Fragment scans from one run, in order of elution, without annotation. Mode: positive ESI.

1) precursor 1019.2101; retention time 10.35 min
BIG PEAKS (>20%): 1019.2141 | MID-SIZE PEAKS (5-20%): 1016.2330 / 1016.7364 / 1017.2371 / 1017.6823 | SMALL PEAKS (<5%): 679.4612 / 853.5839 / 1015.2051 / 1015.7103 / 1015.7620

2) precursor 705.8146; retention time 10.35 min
BIG PEAKS (>20%): 365.1376 / 686.8029 / 687.1458 / 687.4725 / 702.5388 / 705.8154 | MID-SIZE PEAKS (5-20%): 366.1357 / 703.5610 / 704.1349 / 704.1641

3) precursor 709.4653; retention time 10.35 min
BIG PEAKS (>20%): 365.1355 / 686.7972 / 687.1398 / 687.4720 / 687.8141 / 705.8124 / 706.1486 / 706.4896 / 706.8168 | MID-SIZE PEAKS (5-20%): 707.4821

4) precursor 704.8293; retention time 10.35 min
BIG PEAKS (>20%): 87.0452 / 365.1387 / 417.2606 / 686.8093 / 687.1367 / 687.4709 / 701.5311 / 702.5377 | MID-SIZE PEAKS (5-20%): 366.1441 / 418.2586

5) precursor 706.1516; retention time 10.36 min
BIG PEAKS (>20%): 365.1353 / 686.8036 / 687.1406 / 706.1501 | MID-SIZE PEAKS (5-20%): 366.1390 / 687.4701 / 687.8010 / 702.5100 / 704.1644 / 704.4801

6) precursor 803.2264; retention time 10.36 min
BIG PEAKS (>20%): 801.2363 / 803.2267 | MID-SIZE PEAKS (5-20%): 273.1874 / 344.8991 / 795.5434 / 799.6174 / 800.5347 / 800.6370 / 800.8854 / 801.5703

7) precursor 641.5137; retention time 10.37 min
BIG PEAKS (>20%): 301.1787 / 325.1982 / 337.1063 / 638.4341 / 641.5120 | MID-SIZE PEAKS (5-20%): 302.1844 / 311.2945 / 331.2205 / 639.4650 / 639.4958

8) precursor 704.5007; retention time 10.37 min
BIG PEAKS (>20%): 365.1371 / 417.2609 / 686.8145 / 701.5341 | MID-SIZE PEAKS (5-20%): 389.2304 / 418.2612 / 687.1340 / 701.4828 / 701.5768 / 704.5044

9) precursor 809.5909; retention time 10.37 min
BIG PEAKS (>20%): 101.0678 / 283.2618 / 805.5390 / 806.5172 / 809.5970 | MID-SIZE PEAKS (5-20%): 337.1064 / 385.2189 / 529.3389 / 805.6195 / 807.5797

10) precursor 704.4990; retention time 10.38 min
BIG PEAKS (>20%): 99.0804 / 117.0907 / 365.1381 / 417.2608 / 686.8046 / 701.5352 / 702.5334 | MID-SIZE PEAKS (5-20%): 366.1388 / 383.2648 / 687.1316

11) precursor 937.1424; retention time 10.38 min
BIG PEAKS (>20%): 283.2636 / 934.1547 / 934.6568 / 937.1427 | MID-SIZE PEAKS (5-20%): 686.8018 / 914.6407 / 932.6546 / 935.1356 / 935.1860 / 935.6417

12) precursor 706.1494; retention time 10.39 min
BIG PEAKS (>20%): 365.1369 / 706.1494 | MID-SIZE PEAKS (5-20%): 366.1395 / 686.8064 / 687.1378 / 687.4783 / 703.5227 / 703.8243 / 704.1491 / 704.4729

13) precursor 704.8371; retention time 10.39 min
BIG PEAKS (>20%): 365.1347 / 366.1368 / 417.2677 / 701.5425 | MID-SIZE PEAKS (5-20%): 117.0910 / 305.8749 / 418.2571 / 686.8009 / 687.1348 / 702.5134

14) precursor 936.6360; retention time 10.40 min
BIG PEAKS (>20%): 934.1631 / 934.6516 / 936.6422 | MID-SIZE PEAKS (5-20%): 283.2690 / 371.2528 / 918.6385 / 932.1385 / 932.6669 / 933.1335 / 933.6880

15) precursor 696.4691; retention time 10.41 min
BIG PEAKS (>20%): 385.2403 / 696.4752 | MID-SIZE PEAKS (5-20%): 117.0906 / 302.2103 / 389.2497 / 417.2573 / 466.3074 / 539.4583 / 559.5173 / 692.7938

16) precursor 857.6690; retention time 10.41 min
BIG PEAKS (>20%): 857.6703 | MID-SIZE PEAKS (5-20%): 81.0313 / 803.2219 / 853.6151 / 854.6049 / 855.6639 | SMALL PEAKS (<5%): 117.0898 / 438.7898 / 802.5372 / 803.5593

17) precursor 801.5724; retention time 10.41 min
BIG PEAKS (>20%): 118.1003 / 496.3224 / 525.3575 / 554.3729 / 621.4232 / 679.4615 / 797.5905 / 798.5897 / 799.5656 / 801.5683

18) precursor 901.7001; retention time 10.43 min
BIG PEAKS (>20%): 899.6224 / 899.9600 / 901.6960 | MID-SIZE PEAKS (5-20%): 87.0433 / 283.2639 / 559.5122 / 560.5256 / 897.7084 / 898.6865 / 899.6736

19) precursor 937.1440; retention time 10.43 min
BIG PEAKS (>20%): 934.1613 / 934.6780 / 937.1486 | MID-SIZE PEAKS (5-20%): 177.1175 / 337.1099 / 686.7968 / 902.1097 / 932.6450 / 933.6672 / 935.1613

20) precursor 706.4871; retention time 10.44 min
BIG PEAKS (>20%): 365.1370 / 706.4878 | MID-SIZE PEAKS (5-20%): 87.0445 / 704.1572 / 704.4886 / 704.8304 | SMALL PEAKS (<5%): 81.0303 / 99.0783 / 366.1393 / 438.2980

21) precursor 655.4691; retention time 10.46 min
BIG PEAKS (>20%): 233.0765 / 337.1067 / 338.1073 / 343.2238 / 652.7921 / 655.4711 | MID-SIZE PEAKS (5-20%): 319.1826 / 339.1117 / 652.4752 / 653.5411

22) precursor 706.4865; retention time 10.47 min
BIG PEAKS (>20%): 706.4872 | MID-SIZE PEAKS (5-20%): 365.1385 / 704.4967 / 704.8350 | SMALL PEAKS (<5%): 87.0427 / 99.0811 / 267.1766 / 447.2963 / 703.8204 / 704.1548

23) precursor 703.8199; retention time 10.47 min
BIG PEAKS (>20%): 81.0308 / 87.0445 / 117.0920 / 244.1660 / 363.9174 / 365.1385 / 679.4625 / 699.1552 / 701.5311 / 703.8256

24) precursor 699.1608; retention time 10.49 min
BIG PEAKS (>20%): 81.0306 / 87.0442 / 117.0907 / 157.1186 / 186.1256 / 233.1761 / 389.2483 / 417.2574 / 447.2946 / 559.5165

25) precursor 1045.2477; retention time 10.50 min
BIG PEAKS (>20%): 87.0439 / 175.1332 / 505.3398 / 795.5377 / 1024.2084 / 1025.2294 / 1045.2540 | MID-SIZE PEAKS (5-20%): 679.4629 / 737.5219 / 853.5925

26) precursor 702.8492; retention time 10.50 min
BIG PEAKS (>20%): 87.0446 / 117.0906 / 247.8327 / 325.2185 / 365.1346 / 417.2577 / 438.2884 / 447.2959 / 496.3249 / 679.4598

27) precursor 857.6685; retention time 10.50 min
BIG PEAKS (>20%): 857.6703 | MID-SIZE PEAKS (5-20%): 283.2626 / 802.8849 / 803.2205 / 853.6075 / 853.6542 / 854.6225 / 854.7233 / 855.6416 | SMALL PEAKS (<5%): 803.8869

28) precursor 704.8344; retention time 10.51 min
BIG PEAKS (>20%): 87.0447 / 117.0898 / 267.1803 / 365.1342 / 467.3137 / 505.3336 / 679.4568 / 701.5321 / 702.5306 / 704.8354

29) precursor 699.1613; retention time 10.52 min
BIG PEAKS (>20%): 117.0900 / 247.8293 / 380.2470 / 389.2537 / 417.2607 / 447.2923 / 467.3088 / 505.3403 / 525.3578 / 696.4724

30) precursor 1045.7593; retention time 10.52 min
BIG PEAKS (>20%): 1044.2240 / 1045.7605 | MID-SIZE PEAKS (5-20%): 87.0419 / 175.1339 / 563.3829 / 679.4599 / 680.4655 / 795.5641 / 911.6201 / 1042.7716

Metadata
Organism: Homo sapiens
Mass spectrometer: maXis
Run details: material: feces
Dataset: Danone fermentation study
